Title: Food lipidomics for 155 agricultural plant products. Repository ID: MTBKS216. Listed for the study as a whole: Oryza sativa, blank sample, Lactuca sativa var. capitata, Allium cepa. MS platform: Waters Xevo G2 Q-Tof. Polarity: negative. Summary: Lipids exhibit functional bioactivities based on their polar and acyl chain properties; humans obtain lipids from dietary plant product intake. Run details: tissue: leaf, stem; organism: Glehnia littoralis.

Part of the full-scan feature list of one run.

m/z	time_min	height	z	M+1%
121.036	12.42	3.2e2	-	-
671.472	12.42	5.1e2	-	-
672.474	12.42	6.2e2	-	-
257.818	12.42	2.9e2	-	-
300.203	12.43	2.9e2	-	-
106.042	12.43	2.5e2	-	-
320.714	12.44	4.2e2	-	-
123.057	12.44	2.2e2	-	-
107.026	12.44	2.1e2	-	-
324.716	12.45	2.0e2	-	-
221.845	12.45	4.0e2	-	-
673.482	12.45	2.7e2	-	-
243.902	12.45	2.2e2	-	-
195.809	12.46	6.2e2	-	-
199.806	12.46	3.5e2	-	-
187.944	12.46	1.9e2	-	-
344.187	12.46	1.9e2	-	-
695.458	12.46	2.7e2	-	-
318.723	12.46	2.4e2	-	-
130.040	12.46	2.0e2	-	-
322.715	12.47	4.4e2	-	-
696.474	12.47	3.1e2	-	-
139.005	12.47	2.2e2	-	-
124.048	12.47	1.9e2	-	-
672.460	12.47	1.9e2	-	-
300.201	12.47	3.7e2	-	-
138.023	12.47	2.1e2	-	-
134.038	12.47	3.0e2	-	-
221.841	12.47	2.6e2	-	-
110.032	12.48	2.3e2	-	-
669.452	12.48	2.8e2	-	-
135.045	12.48	1.9e2	-	-
124.055	12.49	4.9e2	-	-
148.054	12.49	3.3e2	-	-
697.471	12.49	3.0e2	-	-
695.479	12.49	2.9e2	-	-
127.048	12.50	2.0e2	-	-
148.051	12.50	2.4e2	-	-
257.817	12.50	5.5e2	-	-
219.844	12.50	3.5e2	-	-
119.950	12.51	5.1e2	-	-
125.036	12.51	2.2e2	-	-
219.848	12.51	6.8e2	-	-
119.027	12.51	3.4e2	-	-
672.473	12.51	2.4e2	1	61
255.826	12.52	2.3e2	-	-
142.884	12.53	4.6e2	-	-
695.468	12.54	4.7e2	-	-
124.049	12.54	2.3e2	-	-
139.009	12.54	1.9e2	-	-
137.035	12.54	2.4e2	-	-
134.036	12.54	2.3e2	-	-
182.840	12.55	3.8e2	-	-
359.882	12.55	1.9e2	-	-
101.935	12.55	2.0e2	-	-
697.474	12.56	3.7e2	-	-
299.206	12.56	6.4e2	-	-
322.712	12.57	5.1e2	-	-
195.812	12.57	5.0e2	-	-
257.827	12.57	3.1e2	-	-
142.881	12.58	3.3e2	-	-
318.719	12.58	2.7e2	-	-
255.823	12.59	2.1e2	-	-
162.844	12.59	1.9e2	-	-
124.054	12.60	2.2e2	-	-
322.719	12.60	5.3e2	-	-
197.810	12.61	5.7e2	-	-
162.893	12.61	3.3e2	-	-
221.844	12.62	3.7e2	-	-
121.040	12.62	2.1e2	-	-
669.452	12.62	4.1e2	-	-
324.714	12.62	3.9e2	-	-
136.052	12.63	4.5e2	-	-
182.836	12.63	3.3e2	-	-
123.055	12.63	2.2e2	-	-
320.721	12.64	4.6e2	-	-
106.042	12.64	2.2e2	-	-
142.883	12.64	3.2e2	-	-
107.024	12.64	2.5e2	-	-
109.044	12.65	6.3e2	-	-
226.898	12.65	2.2e2	-	-
137.037	12.66	2.3e2	-	-
148.051	12.66	2.2e2	-	-
318.715	12.68	5.6e2	-	-
121.041	12.68	2.3e2	-	-
157.932	12.69	2.2e2	-	-
320.720	12.70	3.8e2	-	-
255.821	12.70	3.1e2	-	-
139.054	12.70	2.1e2	-	-
146.966	12.71	7.5e2	-	-
299.202	12.71	3.8e2	-	-
148.052	12.71	2.6e2	-	-
142.879	12.72	6.6e2	-	-
673.487	12.72	3.0e2	-	-
219.846	12.72	5.3e2	-	-
320.715	12.72	5.2e2	-	-
134.035	12.72	3.8e2	-	-
697.476	12.72	3.5e2	-	-
159.980	12.73	2.4e2	-	-
695.457	12.73	5.1e2	-	-
160.049	12.74	1.9e2	-	-
123.057	12.75	2.4e2	-	-
121.035	12.75	4.8e2	-	-
324.718	12.75	3.2e2	-	-
231.935	12.75	2.3e2	-	-
121.041	12.75	5.1e2	-	-
698.481	12.75	3.8e2	-	-
127.051	12.76	4.4e2	-	-
299.202	12.76	2.9e2	-	-
191.017	12.76	4.4e2	-	-
187.939	12.77	4.1e2	-	-
673.460	12.77	4.0e2	-	-
243.904	12.77	6.0e2	-	-
189.857	12.77	3.2e2	-	-
144.927	12.78	2.4e2	-	-
320.717	12.78	4.7e2	-	-
255.825	12.78	4.3e2	-	-
299.868	12.78	2.4e2	-	-
318.722	12.78	2.0e2	-	-
297.865	12.78	2.6e2	-	-
167.880	12.78	2.3e2	-	-
261.892	12.79	3.8e2	-	-
263.890	12.79	2.7e2	-	-
162.842	12.80	2.8e2	-	-
123.054	12.80	2.3e2	-	-
158.979	12.80	4.2e2	-	-
189.860	12.80	3.3e2	-	-
322.717	12.80	7.7e2	-	-
695.468	12.81	8.6e2	-	-
221.842	12.81	6.6e2	-	-
669.450	12.82	2.8e2	-	-
157.934	12.83	2.1e2	-	-
303.939	12.83	4.2e2	-	-
182.836	12.83	2.2e2	-	-
297.875	12.84	5.8e2	-	-
144.881	12.84	4.8e2	-	-
160.846	12.84	4.9e2	-	-
243.901	12.84	2.8e2	-	-
673.477	12.85	5.5e2	-	-
190.927	12.85	2.7e2	-	-
141.865	12.85	4.4e2	-	-
255.820	12.85	4.3e2	-	-
143.865	12.85	2.5e2	-	-
221.842	12.86	5.6e2	-	-
322.713	12.86	5.3e2	-	-
146.881	12.86	3.2e2	-	-
146.965	12.86	2.3e2	-	-
673.487	12.86	1.9e2	-	-
100.930	12.87	3.8e2	-	-
669.460	12.88	4.5e2	-	-
322.718	12.88	8.1e2	-	-
142.884	12.90	3.0e2	-	-
195.810	12.90	2.2e2	-	-
187.860	12.91	4.0e2	-	-
430.633	12.91	1.9e2	-	-
100.933	12.92	6.1e2	-	-
109.038	12.92	6.6e2	-	-
672.465	12.92	2.9e2	-	-
121.040	12.92	2.7e2	-	-
324.712	12.92	2.3e2	-	-
243.899	12.93	2.8e2	-	-
255.821	12.93	2.4e2	-	-
134.035	12.93	1.8e2	-	-
696.473	12.94	2.4e2	-	-
144.881	12.94	4.1e2	-	-
144.876	12.95	4.0e2	-	-
158.975	12.97	4.0e2	-	-
107.025	12.97	2.6e2	-	-
164.835	12.97	2.3e2	-	-
160.842	12.97	3.7e2	-	-
324.720	12.97	1.9e2	-	-
146.965	12.98	8.5e2	-	-
320.715	12.98	6.0e2	-	-
695.453	12.98	2.3e2	-	-
144.881	12.98	6.0e2	-	-
221.848	12.98	5.2e2	-	-
127.051	12.98	2.3e2	-	-
142.885	13.00	5.7e2	-	-
109.038	13.00	5.6e2	-	-
160.838	13.00	5.5e2	-	-
162.838	13.00	4.1e2	-	-
182.836	13.00	3.2e2	-	-
304.910	13.00	3.1e2	-	-
146.958	13.00	1.9e2	-	-
322.711	13.00	7.8e2	-	-
116.025	13.01	2.4e2	-	-
671.459	13.01	5.6e2	-	-
123.058	13.01	2.0e2	-	-
136.050	13.02	2.5e2	-	-
143.863	13.03	2.0e2	-	-
107.024	13.05	2.4e2	-	-
130.968	13.05	4.5e2	-	-
187.859	13.06	6.0e2	-	-
148.047	13.06	2.0e2	-	-
189.856	13.06	1.9e2	-	-
141.866	13.06	2.5e2	-	-
160.843	13.06	3.8e2	-	-
219.844	13.07	7.1e2	-	-
695.452	13.07	2.5e2	-	-
160.839	13.08	5.9e2	-	-
